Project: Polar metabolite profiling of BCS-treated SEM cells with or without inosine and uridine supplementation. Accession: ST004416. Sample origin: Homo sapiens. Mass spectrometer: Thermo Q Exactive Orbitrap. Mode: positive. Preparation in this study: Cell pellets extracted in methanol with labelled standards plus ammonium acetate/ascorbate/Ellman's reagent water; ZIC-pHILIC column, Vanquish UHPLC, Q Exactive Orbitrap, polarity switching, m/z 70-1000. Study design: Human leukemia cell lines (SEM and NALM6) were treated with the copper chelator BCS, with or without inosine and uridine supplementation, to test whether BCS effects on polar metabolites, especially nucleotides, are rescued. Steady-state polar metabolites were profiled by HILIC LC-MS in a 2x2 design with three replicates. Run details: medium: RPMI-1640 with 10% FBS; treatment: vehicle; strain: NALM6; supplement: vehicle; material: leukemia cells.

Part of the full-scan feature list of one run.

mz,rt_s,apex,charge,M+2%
293.097,695,4.3e5,-,-
606.084,695,3.2e5,1,-
164.103,695,2.7e5,-,-
276.071,695,2.1e5,-,-
171.076,695,1.8e5,-,-
242.066,695,1.3e5,-,-
141.066,695,1.1e5,-,-
196.061,695,1.0e5,-,-
206.066,695,9.3e4,-,-
477.368,695,9.0e4,-,-
286.054,695,8.7e4,-,-
131.053,695,6.2e4,-,-
392.062,695,6.0e4,-,-
96.044,695,5.9e4,-,-
432.280,695,5.6e4,-,-
432.055,695,5.6e4,-,-
246.061,695,5.4e4,-,-
280.100,695,5.2e4,-,-
362.985,696,1.8e5,-,-
184.067,696,6.6e4,-,-
435.219,697,5.7e4,-,-
247.045,698,6.7e4,-,-
220.647,698,6.0e4,-,-
72.044,698,5.2e4,-,-
369.249,699,2.5e5,1,-
398.995,702,1.4e5,-,-
621.066,702,1.1e5,-,-
368.082,702,8.6e4,-,-
163.079,702,7.0e4,-,-
320.061,703,2.4e5,-,-
286.979,703,1.7e5,-,-
112.050,703,9.8e4,-,-
266.050,704,9.7e5,1,-
378.066,704,7.2e5,1,-
383.021,704,6.5e5,1,-
249.024,704,6.4e5,1,-
271.006,704,3.2e5,-,-
181.090,704,8.5e4,-,-
381.082,704,7.8e4,-,-
184.082,704,5.9e4,-,-
440.103,704,5.3e4,-,-
269.211,704,5.2e4,-,-
505.960,705,8.0e5,1,14
382.078,705,2.9e5,-,-
405.044,705,2.4e5,-,-
464.081,705,1.5e5,-,-
522.988,705,8.2e4,-,-
516.119,705,5.6e4,-,-
399.092,707,3.1e5,-,-
527.941,707,9.3e4,-,-
560.126,707,8.1e4,-,-
488.124,707,7.3e4,-,-
294.115,707,5.2e4,-,-
263.087,708,5.3e5,-,-
546.988,708,1.9e5,-,-
433.039,708,1.9e5,-,-
706.511,708,1.6e5,-,-
705.794,708,8.8e4,-,-
112.051,708,8.5e4,-,-
288.082,708,6.5e4,-,-
824.095,708,5.7e4,-,-
455.022,708,5.4e4,-,-
383.217,708,5.3e4,-,-
328.075,709,3.5e5,-,-
427.026,709,7.2e4,-,-
409.059,709,7.1e4,-,-
404.047,709,5.7e4,-,-
159.040,709,5.3e4,-,-
705.938,710,2.9e5,-,-
827.755,710,1.5e5,-,-
828.256,711,4.9e5,-,-
823.595,711,1.4e5,-,-
344.049,711,8.7e4,-,-
828.924,711,7.7e4,-,-
233.027,711,6.2e4,-,-
393.290,711,5.4e4,-,-
168.065,711,5.2e4,-,-
215.081,712,1.4e5,-,-
396.394,712,1.2e5,-,-
823.928,712,8.1e4,-,-
988.313,712,5.3e4,-,-
578.136,712,5.3e4,-,-
993.706,714,1.6e5,-,-
304.023,714,1.3e5,-,-
345.050,714,1.2e5,-,-
823.427,714,1.0e5,3,-
710.506,715,2.4e5,-,-
993.506,715,2.0e5,-,-
404.025,715,5.8e4,-,-
425.287,715,5.7e4,-,-
254.084,715,5.3e4,-,-
118.090,715,5.1e4,-,-
432.055,715,5.1e4,-,-
407.042,716,8.7e5,1,-
994.107,716,9.6e4,-,-
425.105,716,9.4e4,-,-
181.991,716,7.4e4,-,-
429.289,716,6.4e4,-,-
169.086,716,5.1e4,-,-
259.939,716,5.1e4,-,-
